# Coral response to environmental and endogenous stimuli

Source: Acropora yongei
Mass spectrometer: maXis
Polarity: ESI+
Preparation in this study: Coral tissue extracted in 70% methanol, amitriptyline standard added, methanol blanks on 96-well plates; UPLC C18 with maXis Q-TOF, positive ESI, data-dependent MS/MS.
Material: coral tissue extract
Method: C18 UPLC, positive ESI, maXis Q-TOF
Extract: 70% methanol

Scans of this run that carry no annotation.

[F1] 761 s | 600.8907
158.964 [0.299]; 200.951 [0.123]; 226.951 [1.000]; 227.957 [0.138]; 228.961 [0.120]; 294.937 [0.120]; 326.924 [0.118]; 362.922 [0.553]; 430.913 [0.579]; 465.219 [0.116]; 564.361 [0.116]; 566.883 [0.116]; 570.881 [0.125]; 598.394 [0.129]

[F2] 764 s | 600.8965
158.963 [0.305]; 200.950 [0.170]; 226.952 [1.000]; 227.945 [0.096]; 230.933 [0.119]; 255.990 [0.098]; 283.121 [0.149]; 336.930 [0.153]; 362.924 [0.573]; 430.911 [0.348]; 495.865 [0.121]; 498.893 [0.196]; 566.889 [0.139]; 570.874 [0.131]

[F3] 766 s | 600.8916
129.991 [0.146]; 158.963 [0.231]; 158.985 [0.205]; 200.955 [0.253]; 216.920 [0.144]; 226.952 [1.000]; 311.959 [0.157]; 362.931 [0.436]; 380.947 [0.173]; 399.215 [0.149]; 430.916 [0.439]; 499.910 [0.149]; 566.881 [0.333]; 570.817 [0.152]

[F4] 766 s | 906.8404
158.966 [0.139]; 226.955 [0.491]; 294.942 [0.139]; 362.930 [0.612]; 430.915 [1.000]; 431.914 [0.249]; 498.906 [0.504]; 499.907 [0.135]; 566.888 [0.499]; 567.016 [0.114]; 634.881 [0.203]; 635.893 [0.102]; 702.868 [0.198]; 838.860 [0.102]

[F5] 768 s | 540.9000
129.990 [0.307]; 135.004 [0.645]; 158.961 [0.173]; 197.978 [0.182]; 200.953 [1.000]; 226.952 [0.430]; 230.933 [0.161]; 235.131 [0.188]; 265.962 [0.179]; 266.986 [0.164]; 268.967 [0.188]; 310.925 [0.173]; 339.165 [0.191]; 539.220 [0.170]

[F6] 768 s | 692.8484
158.965 [0.282]; 175.036 [0.140]; 200.954 [0.475]; 216.924 [0.279]; 226.953 [1.000]; 243.943 [0.186]; 266.964 [0.140]; 294.939 [0.357]; 333.181 [0.150]; 336.931 [0.315]; 353.901 [0.258]; 362.933 [0.163]; 363.930 [0.183]; 502.882 [0.302]

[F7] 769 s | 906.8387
158.966 [0.256]; 226.952 [0.909]; 228.953 [0.104]; 294.938 [0.223]; 360.857 [0.096]; 362.925 [1.000]; 430.914 [0.730]; 431.914 [0.172]; 498.905 [0.810]; 566.890 [0.646]; 634.878 [0.174]; 702.865 [0.233]; 703.861 [0.132]; 770.861 [0.098]

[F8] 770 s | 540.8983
129.991 [0.085]; 135.004 [0.276]; 158.960 [0.312]; 200.953 [1.000]; 226.951 [0.178]; 265.964 [0.154]; 298.917 [0.089]; 311.186 [0.120]; 315.911 [0.116]; 336.943 [0.091]; 338.948 [0.089]; 405.923 [0.089]; 407.243 [0.096]; 414.306 [0.107]

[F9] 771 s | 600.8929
158.964 [0.427]; 160.967 [0.167]; 226.950 [1.000]; 227.951 [0.188]; 242.924 [0.209]; 263.191 [0.155]; 294.952 [0.132]; 362.929 [0.404]; 394.883 [0.230]; 413.929 [0.139]; 430.910 [0.629]; 431.904 [0.209]; 452.872 [0.141]; 488.873 [0.162]

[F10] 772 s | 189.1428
106.904 [0.171]; 108.907 [0.135]; 134.096 [1.000]; 135.098 [0.132]; 136.164 [0.065]; 144.081 [0.138]; 146.095 [0.126]; 149.119 [0.738]; 150.123 [0.312]; 151.033 [0.071]; 151.092 [0.074]; 159.089 [0.138]; 172.115 [0.147]; 173.100 [0.171]

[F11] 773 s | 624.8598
90.975 [0.155]; 148.008 [0.180]; 200.953 [0.406]; 216.922 [0.319]; 218.921 [0.232]; 226.949 [1.000]; 227.955 [0.158]; 286.907 [0.147]; 311.290 [0.147]; 358.882 [0.158]; 364.932 [0.155]; 404.912 [0.166]; 420.885 [0.147]; 556.791 [0.150]

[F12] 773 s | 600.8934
158.962 [0.272]; 200.953 [0.317]; 226.953 [1.000]; 227.954 [0.300]; 265.141 [0.197]; 362.932 [0.783]; 430.911 [0.424]; 431.917 [0.286]; 466.217 [0.186]; 474.920 [0.186]; 498.897 [0.396]; 500.900 [0.193]; 533.190 [0.183]; 598.899 [0.217]

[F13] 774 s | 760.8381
149.030 [0.227]; 158.965 [0.369]; 216.926 [0.482]; 226.953 [1.000]; 265.968 [0.330]; 270.984 [0.436]; 316.885 [0.238]; 352.895 [0.489]; 362.931 [0.780]; 363.922 [0.369]; 404.915 [0.270]; 409.165 [0.227]; 420.889 [0.252]; 472.904 [0.234]

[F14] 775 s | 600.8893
140.955 [0.179]; 158.964 [0.552]; 190.921 [0.160]; 226.953 [1.000]; 242.962 [0.157]; 243.937 [0.171]; 275.231 [0.157]; 294.944 [0.140]; 336.929 [0.140]; 362.930 [0.558]; 363.930 [0.179]; 413.270 [0.148]; 430.920 [0.471]; 455.308 [0.140]

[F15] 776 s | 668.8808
158.967 [0.126]; 226.953 [1.000]; 259.919 [0.113]; 294.938 [0.177]; 325.073 [0.122]; 362.930 [0.598]; 397.894 [0.111]; 430.919 [0.592]; 498.908 [0.154]; 530.848 [0.113]; 566.888 [0.246]; 572.870 [0.120]; 593.390 [0.135]; 652.920 [0.120]

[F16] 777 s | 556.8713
135.004 [0.243]; 158.966 [0.422]; 200.959 [0.329]; 216.927 [0.615]; 226.954 [1.000]; 227.960 [0.176]; 230.927 [0.332]; 264.929 [0.209]; 286.905 [0.173]; 310.917 [0.186]; 336.920 [0.339]; 366.901 [0.335]; 553.858 [0.236]; 554.378 [0.209]

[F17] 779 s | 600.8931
158.965 [0.316]; 226.953 [1.000]; 227.957 [0.144]; 256.966 [0.133]; 326.905 [0.173]; 329.241 [0.128]; 336.934 [0.137]; 362.929 [0.365]; 395.911 [0.137]; 430.917 [0.520]; 434.882 [0.170]; 465.223 [0.203]; 566.906 [0.190]; 599.061 [0.133]

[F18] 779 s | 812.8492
150.124 [0.421]; 216.946 [0.253]; 226.951 [1.000]; 294.940 [0.411]; 401.940 [0.229]; 404.923 [0.435]; 430.916 [0.229]; 470.917 [0.322]; 472.903 [0.760]; 474.944 [0.291]; 537.901 [0.356]; 538.902 [0.243]; 540.885 [0.692]; 608.875 [0.579]

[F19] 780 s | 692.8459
200.953 [0.570]; 216.921 [0.673]; 226.952 [1.000]; 264.132 [0.203]; 270.981 [0.203]; 281.950 [0.213]; 336.927 [0.460]; 352.899 [0.330]; 362.928 [0.220]; 378.910 [0.220]; 404.913 [0.447]; 425.077 [0.203]; 446.900 [0.261]; 540.904 [0.399]

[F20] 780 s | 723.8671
158.963 [0.293]; 226.953 [1.000]; 227.950 [0.207]; 244.976 [0.165]; 362.920 [0.272]; 404.901 [0.165]; 430.917 [0.461]; 472.902 [0.275]; 548.380 [0.165]; 566.874 [0.174]; 608.875 [0.335]; 634.862 [0.198]; 638.882 [0.165]; 721.594 [0.228]

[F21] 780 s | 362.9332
90.977 [0.120]; 148.118 [0.109]; 158.964 [1.000]; 159.971 [0.093]; 226.799 [0.094]; 226.954 [0.328]; 230.062 [0.257]; 231.066 [0.085]; 232.055 [0.200]; 233.055 [0.106]; 240.051 [0.096]; 242.060 [0.083]; 291.167 [0.104]; 333.180 [0.115]

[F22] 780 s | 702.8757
158.965 [0.145]; 200.943 [0.022]; 226.953 [1.000]; 227.956 [0.035]; 294.939 [0.135]; 312.968 [0.026]; 337.974 [0.023]; 362.928 [0.343]; 419.304 [0.025]; 430.917 [0.133]; 479.185 [0.023]; 498.914 [0.028]; 520.988 [0.023]; 676.866 [0.022]

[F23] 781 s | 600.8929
158.965 [0.188]; 198.967 [0.087]; 200.955 [0.095]; 226.951 [1.000]; 276.933 [0.077]; 294.945 [0.087]; 329.258 [0.072]; 336.925 [0.143]; 362.928 [0.164]; 430.915 [0.331]; 430.974 [0.076]; 498.897 [0.163]; 499.911 [0.073]; 597.565 [0.067]

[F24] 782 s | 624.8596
158.966 [0.600]; 200.955 [0.429]; 216.923 [0.698]; 218.928 [0.341]; 226.954 [1.000]; 228.957 [0.266]; 298.917 [0.282]; 315.177 [0.203]; 336.929 [0.482]; 342.369 [0.197]; 366.909 [0.239]; 393.188 [0.200]; 434.900 [0.374]; 502.880 [0.239]

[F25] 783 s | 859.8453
158.963 [0.292]; 216.935 [0.208]; 226.954 [1.000]; 270.979 [0.215]; 334.928 [0.236]; 336.948 [0.184]; 362.930 [0.465]; 430.910 [0.285]; 498.897 [0.201]; 516.946 [0.201]; 566.913 [0.306]; 744.843 [0.205]; 747.826 [0.229]; 857.628 [0.205]

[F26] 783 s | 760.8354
200.954 [0.253]; 216.922 [0.310]; 226.953 [1.000]; 294.941 [0.563]; 357.171 [0.253]; 362.929 [0.294]; 404.927 [0.326]; 420.883 [0.547]; 430.909 [0.461]; 488.877 [0.616]; 566.925 [0.298]; 608.885 [0.302]; 634.886 [0.494]; 676.845 [0.310]

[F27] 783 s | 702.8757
158.963 [0.112]; 226.953 [1.000]; 227.123 [0.024]; 227.957 [0.034]; 228.959 [0.043]; 263.124 [0.020]; 294.941 [0.104]; 362.930 [0.298]; 364.935 [0.021]; 409.271 [0.019]; 430.918 [0.130]; 498.903 [0.025]; 515.891 [0.021]; 566.891 [0.021]

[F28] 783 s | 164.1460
91.053 [0.125]; 115.058 [0.104]; 120.083 [0.136]; 121.091 [0.174]; 133.079 [0.100]; 134.099 [1.000]; 135.104 [0.875]; 136.109 [0.119]; 137.109 [0.125]; 147.104 [0.112]; 148.114 [0.403]; 149.125 [0.483]; 150.120 [0.119]; 164.143 [0.191]

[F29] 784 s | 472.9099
129.987 [0.150]; 132.974 [0.147]; 135.002 [0.711]; 136.946 [0.142]; 140.953 [0.136]; 158.963 [0.133]; 162.946 [0.171]; 193.119 [0.162]; 200.064 [0.168]; 200.955 [1.000]; 226.950 [0.227]; 242.950 [0.183]; 267.120 [0.156]; 373.942 [0.198]

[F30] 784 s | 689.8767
158.966 [0.313]; 200.955 [0.157]; 226.954 [1.000]; 270.974 [0.175]; 336.927 [0.212]; 352.896 [0.198]; 362.933 [0.550]; 420.888 [0.431]; 430.916 [0.292]; 472.902 [0.194]; 488.882 [0.165]; 540.895 [0.290]; 608.888 [0.182]; 676.864 [0.149]

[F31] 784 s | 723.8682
226.953 [1.000]; 336.933 [0.203]; 362.935 [0.222]; 382.304 [0.120]; 430.917 [0.122]; 432.932 [0.147]; 436.865 [0.126]; 472.905 [0.310]; 488.862 [0.122]; 589.116 [0.120]; 608.876 [0.267]; 634.881 [0.122]; 655.362 [0.122]; 673.878 [0.124]

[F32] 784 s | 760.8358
158.964 [0.210]; 216.926 [0.269]; 226.956 [1.000]; 294.943 [0.234]; 336.928 [0.262]; 352.895 [0.362]; 362.927 [0.275]; 404.918 [0.395]; 420.889 [0.252]; 430.915 [0.187]; 431.938 [0.167]; 472.906 [0.306]; 540.890 [0.354]; 613.866 [0.176]

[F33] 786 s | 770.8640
159.008 [0.150]; 201.004 [0.027]; 227.016 [1.000]; 228.018 [0.050]; 295.023 [0.077]; 363.028 [0.579]; 364.033 [0.080]; 431.034 [0.384]; 432.040 [0.041]; 499.040 [0.044]; 567.046 [0.047]; 568.033 [0.022]; 635.051 [0.025]; 703.047 [0.024]

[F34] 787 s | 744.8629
159.007 [0.158]; 201.009 [0.902]; 227.015 [0.601]; 266.034 [0.182]; 269.016 [0.186]; 337.024 [1.000]; 338.033 [0.268]; 363.025 [0.260]; 380.021 [0.170]; 405.027 [0.409]; 406.028 [0.204]; 431.032 [0.144]; 473.035 [0.188]; 516.038 [0.107]

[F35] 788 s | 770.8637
159.008 [0.129]; 159.036 [0.029]; 184.130 [0.035]; 227.016 [1.000]; 228.021 [0.067]; 295.021 [0.125]; 363.030 [0.646]; 364.033 [0.097]; 431.035 [0.488]; 432.027 [0.039]; 499.040 [0.143]; 567.048 [0.079]; 635.057 [0.030]; 703.065 [0.037]

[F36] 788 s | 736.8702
91.001 [0.062]; 159.012 [0.253]; 227.016 [1.000]; 229.020 [0.061]; 363.032 [0.200]; 381.408 [0.072]; 431.033 [0.339]; 432.038 [0.078]; 467.382 [0.063]; 499.038 [0.134]; 567.047 [0.115]; 635.054 [0.173]; 701.246 [0.062]; 703.042 [0.112]

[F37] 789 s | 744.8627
158.965 [0.154]; 200.956 [0.216]; 226.954 [0.821]; 242.930 [0.113]; 336.928 [0.644]; 362.931 [0.242]; 404.917 [0.440]; 405.915 [0.183]; 430.914 [0.139]; 472.906 [1.000]; 540.892 [0.801]; 566.912 [0.139]; 608.887 [0.133]; 650.846 [0.119]

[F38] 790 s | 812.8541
158.965 [0.380]; 160.968 [0.170]; 200.956 [0.434]; 226.954 [1.000]; 336.930 [0.583]; 362.926 [0.410]; 404.920 [0.800]; 406.906 [0.154]; 464.824 [0.170]; 472.906 [0.790]; 473.896 [0.181]; 514.908 [0.186]; 540.894 [0.505]; 765.282 [0.207]

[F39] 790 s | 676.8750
158.967 [0.194]; 200.955 [1.000]; 226.954 [0.572]; 262.882 [0.077]; 268.944 [0.117]; 270.975 [0.074]; 336.929 [0.629]; 404.912 [0.179]; 430.920 [0.076]; 446.926 [0.078]; 458.874 [0.064]; 498.908 [0.091]; 514.884 [0.111]; 610.871 [0.064]

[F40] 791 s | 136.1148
91.055 [0.122]; 93.059 [0.104]; 103.053 [0.158]; 105.052 [0.107]; 106.065 [0.179]; 107.073 [0.102]; 117.056 [0.090]; 120.082 [0.525]; 121.090 [1.000]; 122.095 [0.105]; 124.075 [0.060]; 133.100 [0.098]; 134.096 [0.094]; 136.113 [0.296]

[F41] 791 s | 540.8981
106.951 [0.059]; 132.992 [0.062]; 135.006 [0.056]; 158.967 [0.087]; 174.957 [0.060]; 200.954 [1.000]; 226.953 [0.206]; 242.928 [0.060]; 246.945 [0.101]; 309.906 [0.056]; 310.932 [0.069]; 337.960 [0.057]; 422.894 [0.072]; 538.828 [0.093]

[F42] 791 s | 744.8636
140.962 [0.108]; 158.966 [0.272]; 200.955 [0.438]; 226.953 [0.697]; 251.126 [0.102]; 336.930 [1.000]; 360.891 [0.123]; 362.925 [0.098]; 404.916 [0.394]; 430.909 [0.114]; 440.926 [0.092]; 472.908 [0.232]; 473.882 [0.092]; 653.880 [0.092]

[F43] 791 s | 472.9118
106.966 [0.125]; 135.003 [0.211]; 141.076 [0.112]; 158.965 [0.182]; 174.953 [0.237]; 200.953 [1.000]; 226.950 [0.199]; 242.921 [0.161]; 268.935 [0.114]; 310.939 [0.159]; 315.827 [0.106]; 326.879 [0.110]; 334.930 [0.110]; 471.244 [0.127]

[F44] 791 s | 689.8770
158.963 [0.349]; 226.952 [1.000]; 288.923 [0.193]; 323.187 [0.161]; 336.931 [0.204]; 362.928 [0.255]; 381.306 [0.138]; 402.854 [0.151]; 404.918 [0.181]; 416.884 [0.223]; 430.920 [0.181]; 554.864 [0.190]; 608.893 [0.186]; 687.408 [0.170]

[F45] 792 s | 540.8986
90.983 [0.068]; 135.001 [0.070]; 158.967 [0.155]; 200.954 [1.000]; 201.957 [0.099]; 202.954 [0.072]; 220.929 [0.070]; 224.912 [0.072]; 226.952 [0.299]; 248.951 [0.074]; 262.924 [0.085]; 272.943 [0.139]; 334.897 [0.080]; 402.881 [0.192]

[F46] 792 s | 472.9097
135.006 [0.336]; 200.950 [1.000]; 201.961 [0.255]; 214.922 [0.272]; 220.935 [0.353]; 226.956 [0.430]; 242.931 [0.277]; 289.147 [0.272]; 292.899 [0.426]; 310.915 [0.579]; 334.892 [0.404]; 382.903 [0.277]; 384.892 [0.281]; 443.134 [0.264]

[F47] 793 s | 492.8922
90.979 [0.122]; 136.048 [0.067]; 158.961 [0.166]; 220.935 [1.000]; 221.940 [0.082]; 224.928 [0.067]; 238.951 [0.076]; 243.195 [0.081]; 288.925 [0.530]; 289.224 [0.070]; 298.916 [0.066]; 406.862 [0.069]; 418.884 [0.091]; 436.856 [0.065]

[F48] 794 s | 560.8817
158.962 [0.204]; 220.934 [0.647]; 226.951 [0.185]; 234.911 [0.151]; 288.922 [1.000]; 298.899 [0.114]; 326.853 [0.108]; 354.912 [0.136]; 372.871 [0.122]; 414.877 [0.126]; 435.866 [0.143]; 444.807 [0.114]; 448.904 [0.122]; 554.750 [0.112]

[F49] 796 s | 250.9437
96.931 [0.154]; 140.918 [0.545]; 152.936 [0.154]; 158.928 [1.000]; 160.923 [0.207]; 166.938 [0.182]; 176.941 [0.375]; 178.936 [0.163]; 182.935 [0.138]; 184.949 [0.177]; 186.952 [0.143]; 189.934 [0.168]; 208.948 [0.161]; 233.961 [0.152]

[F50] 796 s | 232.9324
112.920 [0.139]; 125.995 [0.136]; 130.931 [0.238]; 140.917 [0.249]; 146.938 [0.127]; 158.928 [1.000]; 164.913 [0.129]; 164.948 [0.148]; 164.974 [0.120]; 168.934 [0.129]; 176.937 [0.358]; 194.945 [0.152]; 216.922 [0.150]; 216.949 [0.120]

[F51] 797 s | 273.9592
140.917 [0.667]; 150.105 [0.216]; 158.928 [1.000]; 162.918 [0.232]; 172.917 [0.235]; 176.941 [0.281]; 182.911 [0.204]; 193.902 [0.216]; 200.948 [0.216]; 216.919 [0.201]; 232.929 [0.408]; 238.927 [0.204]; 246.936 [0.256]; 248.913 [0.201]

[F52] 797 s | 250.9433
114.932 [0.212]; 130.931 [0.191]; 132.944 [0.246]; 140.917 [1.000]; 156.926 [0.225]; 158.928 [0.569]; 161.916 [0.252]; 170.926 [0.354]; 173.929 [0.194]; 178.933 [0.191]; 183.954 [0.206]; 189.924 [0.191]; 190.915 [0.197]; 237.941 [0.219]

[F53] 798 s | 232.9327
96.928 [0.385]; 112.924 [0.366]; 115.967 [0.179]; 130.934 [0.271]; 132.934 [0.198]; 140.920 [0.388]; 144.950 [0.293]; 158.929 [1.000]; 160.926 [0.218]; 176.938 [0.483]; 186.922 [0.168]; 207.943 [0.173]; 211.919 [0.182]; 226.886 [0.165]

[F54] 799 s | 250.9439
130.935 [0.297]; 135.904 [0.203]; 140.918 [0.843]; 152.896 [0.206]; 158.928 [1.000]; 160.926 [0.267]; 166.942 [0.352]; 176.897 [0.186]; 179.927 [0.192]; 184.955 [0.221]; 186.962 [0.230]; 201.900 [0.192]; 211.931 [0.198]; 248.832 [0.189]

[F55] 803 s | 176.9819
115.999 [0.178]; 119.959 [0.180]; 120.960 [0.164]; 122.951 [0.484]; 135.103 [0.135]; 140.958 [0.140]; 140.993 [0.131]; 144.931 [0.133]; 150.955 [0.138]; 156.974 [0.252]; 158.970 [0.596]; 161.122 [0.140]; 168.969 [0.135]; 176.981 [1.000]

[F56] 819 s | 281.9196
215.901 [0.232]; 227.887 [0.258]; 227.954 [0.200]; 234.969 [0.242]; 245.895 [0.506]; 251.908 [0.223]; 254.902 [0.200]; 260.912 [0.213]; 263.127 [0.190]; 263.908 [1.000]; 263.967 [0.239]; 269.925 [0.219]; 270.922 [0.510]; 281.923 [0.187]

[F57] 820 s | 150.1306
91.056 [0.028]; 94.075 [0.033]; 103.062 [0.033]; 104.053 [0.031]; 106.065 [0.054]; 115.056 [0.038]; 118.065 [0.027]; 120.080 [0.245]; 121.084 [0.108]; 134.097 [0.511]; 135.104 [1.000]; 136.109 [0.071]; 148.114 [0.031]; 150.127 [0.125]

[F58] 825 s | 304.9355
180.903 [0.212]; 219.919 [0.215]; 227.891 [0.255]; 243.906 [0.212]; 247.900 [0.235]; 259.928 [0.212]; 261.909 [0.298]; 261.937 [0.225]; 262.934 [0.331]; 263.905 [1.000]; 264.909 [0.311]; 265.898 [0.288]; 278.920 [0.252]; 281.913 [0.248]

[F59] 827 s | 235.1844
101.952 [0.695]; 134.925 [0.389]; 135.902 [0.407]; 146.916 [0.419]; 160.911 [0.809]; 168.924 [0.443]; 173.950 [0.377]; 176.902 [0.443]; 183.019 [0.377]; 200.926 [0.623]; 207.946 [0.413]; 216.940 [0.443]; 218.938 [1.000]; 232.971 [0.521]

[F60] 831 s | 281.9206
189.935 [0.211]; 206.902 [0.211]; 209.878 [0.263]; 221.922 [0.208]; 227.888 [0.382]; 228.897 [0.284]; 229.890 [0.190]; 230.920 [0.196]; 232.951 [0.266]; 237.884 [0.333]; 238.912 [0.217]; 245.894 [0.431]; 263.907 [1.000]; 264.906 [0.229]

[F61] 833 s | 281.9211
149.141 [0.238]; 165.919 [0.231]; 173.924 [0.222]; 212.946 [0.212]; 227.888 [0.550]; 230.927 [0.538]; 244.920 [0.531]; 245.896 [0.586]; 261.907 [0.231]; 262.932 [0.391]; 263.906 [1.000]; 264.907 [0.267]; 265.896 [0.358]; 269.913 [0.205]

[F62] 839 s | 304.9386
161.132 [0.174]; 175.937 [0.211]; 191.887 [0.208]; 216.922 [0.245]; 225.891 [0.208]; 227.883 [0.376]; 245.893 [0.711]; 255.895 [0.202]; 261.017 [0.214]; 262.932 [0.214]; 263.905 [1.000]; 265.906 [0.202]; 280.936 [0.245]; 292.922 [0.217]
